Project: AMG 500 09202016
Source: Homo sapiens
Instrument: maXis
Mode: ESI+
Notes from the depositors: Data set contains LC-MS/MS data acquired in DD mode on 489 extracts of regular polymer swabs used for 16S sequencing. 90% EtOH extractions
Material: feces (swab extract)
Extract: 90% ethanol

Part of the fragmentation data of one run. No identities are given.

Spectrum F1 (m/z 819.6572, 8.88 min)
[
227.201 1.000
311.295 0.991
255.233 0.293
283.263 0.191
312.299 0.175
228.204 0.123
284.266 0.061
256.233 0.050
117.092 0.046
]

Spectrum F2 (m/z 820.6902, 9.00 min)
[
820.687 1.000
255.232 0.866
309.280 0.546
818.672 0.267
256.235 0.152
310.281 0.146
227.201 0.099
311.293 0.053
595.415 0.045
175.135 0.041
283.256 0.035
]

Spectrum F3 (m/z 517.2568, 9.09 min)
[
517.257 1.000
488.216 0.214
489.220 0.129
473.192 0.070
502.236 0.068
431.226 0.052
515.356 0.044
489.270 0.042
417.172 0.041
515.324 0.040
474.210 0.036
445.241 0.036
485.225 0.036
416.204 0.035
417.205 0.034
455.193 0.033
415.192 0.032
443.227 0.031
413.178 0.029
501.229 0.029
429.171 0.028
401.167 0.027
458.170 0.026
487.208 0.026
490.223 0.025
387.179 0.024
433.241 0.024
469.306 0.022
503.240 0.022
444.167 0.021
447.247 0.021
462.278 0.021
472.186 0.021
444.200 0.021
257.106 0.021
456.188 0.021
]

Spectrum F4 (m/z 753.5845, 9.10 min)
[
753.583 1.000
750.627 0.013
399.461 0.009
283.263 0.009
749.618 0.007
]

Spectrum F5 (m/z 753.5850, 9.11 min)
[
753.585 1.000
255.230 0.009
749.629 0.006
]

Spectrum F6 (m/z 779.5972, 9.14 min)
[
779.599 1.000
776.660 0.131
777.662 0.061
227.204 0.014
255.230 0.014
311.293 0.011
309.278 0.009
777.563 0.006
551.386 0.005
]

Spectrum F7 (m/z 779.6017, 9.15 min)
[
779.600 1.000
776.659 0.094
777.666 0.043
255.230 0.016
309.276 0.008
227.198 0.007
256.236 0.006
311.284 0.006
310.283 0.005
]

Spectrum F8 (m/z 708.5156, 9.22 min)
[
663.454 1.000
495.266 0.792
664.460 0.431
439.203 0.399
327.079 0.332
496.271 0.258
607.390 0.205
551.330 0.177
383.143 0.144
708.506 0.128
251.046 0.118
440.209 0.103
552.331 0.079
665.458 0.062
608.396 0.049
]

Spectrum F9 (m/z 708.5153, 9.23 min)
[
663.456 1.000
664.462 0.458
495.268 0.379
607.392 0.232
439.206 0.172
708.516 0.157
327.079 0.150
496.270 0.125
608.399 0.106
551.327 0.095
383.145 0.077
665.465 0.073
251.050 0.053
]

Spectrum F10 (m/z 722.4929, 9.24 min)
[
663.456 1.000
495.269 0.778
664.459 0.512
685.435 0.462
439.206 0.364
607.391 0.287
327.079 0.266
496.269 0.252
383.143 0.164
551.331 0.151
686.439 0.144
251.049 0.114
665.462 0.103
608.393 0.087
440.209 0.083
552.338 0.075
328.084 0.056
384.143 0.043
]

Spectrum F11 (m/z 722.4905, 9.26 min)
[
663.458 1.000
495.266 0.729
327.077 0.454
685.441 0.421
439.205 0.383
664.448 0.366
496.269 0.268
383.141 0.265
251.048 0.237
686.444 0.204
551.333 0.159
608.395 0.134
328.082 0.113
440.206 0.107
665.456 0.094
607.371 0.078
666.487 0.076
719.508 0.068
663.671 0.056
685.357 0.053
705.716 0.053
384.144 0.052
553.334 0.045
247.201 0.044
551.269 0.043
678.375 0.043
169.077 0.040
]

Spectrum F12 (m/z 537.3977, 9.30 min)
[
537.398 1.000
282.279 0.628
283.286 0.339
281.294 0.304
299.304 0.200
187.120 0.093
534.333 0.056
535.330 0.056
519.526 0.055
241.191 0.053
384.053 0.046
119.081 0.044
311.292 0.044
522.535 0.044
529.052 0.044
173.130 0.043
354.296 0.043
255.241 0.041
327.275 0.040
370.331 0.040
121.100 0.036
197.127 0.036
200.133 0.033
280.139 0.033
306.230 0.033
282.025 0.031
283.233 0.030
313.193 0.027
]

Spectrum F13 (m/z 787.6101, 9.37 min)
[
787.609 1.000
785.673 0.008
308.264 0.007
785.567 0.007
786.043 0.007
310.291 0.007
309.282 0.007
83.086 0.006
773.834 0.006
778.359 0.006
747.843 0.006
151.075 0.006
754.992 0.005
136.083 0.005
307.270 0.005
]

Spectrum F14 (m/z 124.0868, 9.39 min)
[
124.087 1.000
83.059 0.084
]

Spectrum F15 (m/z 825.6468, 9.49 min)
[
825.646 1.000
283.263 0.020
284.270 0.010
569.405 0.006
]

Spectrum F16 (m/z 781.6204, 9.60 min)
[
781.619 1.000
284.268 0.016
283.261 0.007
779.569 0.007
]

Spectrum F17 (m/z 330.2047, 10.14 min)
[
207.123 1.000
124.089 0.552
165.109 0.456
231.125 0.242
230.135 0.224
189.107 0.221
309.905 0.182
308.893 0.171
136.934 0.153
148.086 0.146
230.868 0.132
233.916 0.128
84.045 0.117
166.106 0.117
149.059 0.114
150.068 0.103
252.008 0.096
273.144 0.089
235.892 0.082
193.921 0.071
272.155 0.068
204.893 0.064
]

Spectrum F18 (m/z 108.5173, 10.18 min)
[
106.013 1.000
98.017 0.906
87.003 0.736
97.007 0.679
85.050 0.642
96.009 0.642
97.951 0.623
88.005 0.509
94.943 0.453
]

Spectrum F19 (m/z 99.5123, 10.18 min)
[
97.009 1.000
88.002 0.263
98.004 0.219
88.111 0.144
92.947 0.075
96.009 0.072
]

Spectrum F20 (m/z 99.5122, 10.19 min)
[
88.004 1.000
97.009 0.938
87.005 0.228
98.010 0.171
96.010 0.095
90.947 0.064
89.951 0.052
97.132 0.047
]

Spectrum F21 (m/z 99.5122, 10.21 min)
[
97.010 1.000
88.005 0.299
96.008 0.238
87.004 0.204
98.007 0.090
80.004 0.043
]

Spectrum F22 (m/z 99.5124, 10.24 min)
[
96.008 1.000
97.010 0.994
87.006 0.535
88.004 0.127
90.949 0.069
98.005 0.068
77.999 0.066
97.041 0.046
]

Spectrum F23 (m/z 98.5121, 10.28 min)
[
96.012 1.000
87.005 0.379
79.018 0.188
95.009 0.149
86.003 0.084
]

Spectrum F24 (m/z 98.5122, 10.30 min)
[
96.008 1.000
86.005 0.296
86.984 0.199
87.008 0.123
90.946 0.120
97.010 0.120
]

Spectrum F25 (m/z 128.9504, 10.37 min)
[
128.949 1.000
114.972 0.678
74.953 0.151
97.008 0.109
124.964 0.105
116.968 0.101
100.957 0.093
]

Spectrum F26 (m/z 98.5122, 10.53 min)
[
87.005 1.000
96.008 0.300
90.946 0.202
86.005 0.195
95.007 0.173
82.026 0.097
88.951 0.097
86.979 0.072
]

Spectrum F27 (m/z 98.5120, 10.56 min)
[
96.009 1.000
87.005 0.593
86.007 0.169
95.013 0.096
74.953 0.078
]

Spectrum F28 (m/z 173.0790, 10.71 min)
[
150.014 1.000
148.975 0.694
173.079 0.458
130.965 0.338
102.948 0.315
107.950 0.185
126.962 0.185
143.976 0.185
133.960 0.181
155.981 0.181
134.971 0.167
117.946 0.125
123.943 0.125
125.964 0.125
167.952 0.120
89.941 0.116
152.018 0.111
128.987 0.102
146.979 0.097
147.964 0.093
149.964 0.093
153.952 0.074
]

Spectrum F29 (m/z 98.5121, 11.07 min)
[
87.004 1.000
96.009 0.736
95.011 0.144
90.944 0.062
83.939 0.056
]

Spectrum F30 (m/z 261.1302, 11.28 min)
[
261.131 1.000
236.945 0.169
242.909 0.127
259.116 0.081
254.948 0.042
]

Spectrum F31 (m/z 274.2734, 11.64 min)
[
274.272 1.000
256.268 0.128
231.127 0.083
204.122 0.062
237.223 0.055
]

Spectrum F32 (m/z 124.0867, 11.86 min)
[
124.086 1.000
95.059 0.112
]

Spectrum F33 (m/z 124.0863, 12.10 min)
[
124.086 1.000
90.327 0.044
]

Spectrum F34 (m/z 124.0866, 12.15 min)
[
124.087 1.000
122.083 0.122
]

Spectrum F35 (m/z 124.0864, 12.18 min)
[
124.086 1.000
83.060 0.049
]

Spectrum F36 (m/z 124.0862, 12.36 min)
[
124.085 1.000
90.950 0.130
]

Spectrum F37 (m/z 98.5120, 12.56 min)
[
96.010 1.000
87.003 0.589
77.999 0.129
88.939 0.079
]

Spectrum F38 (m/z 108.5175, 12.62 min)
[
96.010 1.000
96.515 0.218
88.002 0.143
87.003 0.131
98.512 0.131
96.655 0.044
]

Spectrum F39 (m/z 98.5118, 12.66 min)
[
87.006 1.000
96.009 0.726
97.009 0.432
86.009 0.278
95.013 0.123
90.037 0.110
92.947 0.098
90.948 0.091
]

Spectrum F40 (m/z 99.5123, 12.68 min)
[
97.009 1.000
96.009 0.942
87.004 0.705
88.005 0.106
98.007 0.070
90.948 0.067
96.971 0.047
]

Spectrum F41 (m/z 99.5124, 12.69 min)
[
97.009 1.000
87.003 0.873
96.010 0.655
88.004 0.382
98.007 0.070
78.999 0.066
82.983 0.063
87.869 0.063
88.024 0.058
97.087 0.057
74.939 0.054
]

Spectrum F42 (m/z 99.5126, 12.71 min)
[
96.010 1.000
87.005 0.926
97.009 0.893
88.006 0.649
98.007 0.198
77.999 0.127
84.000 0.116
]
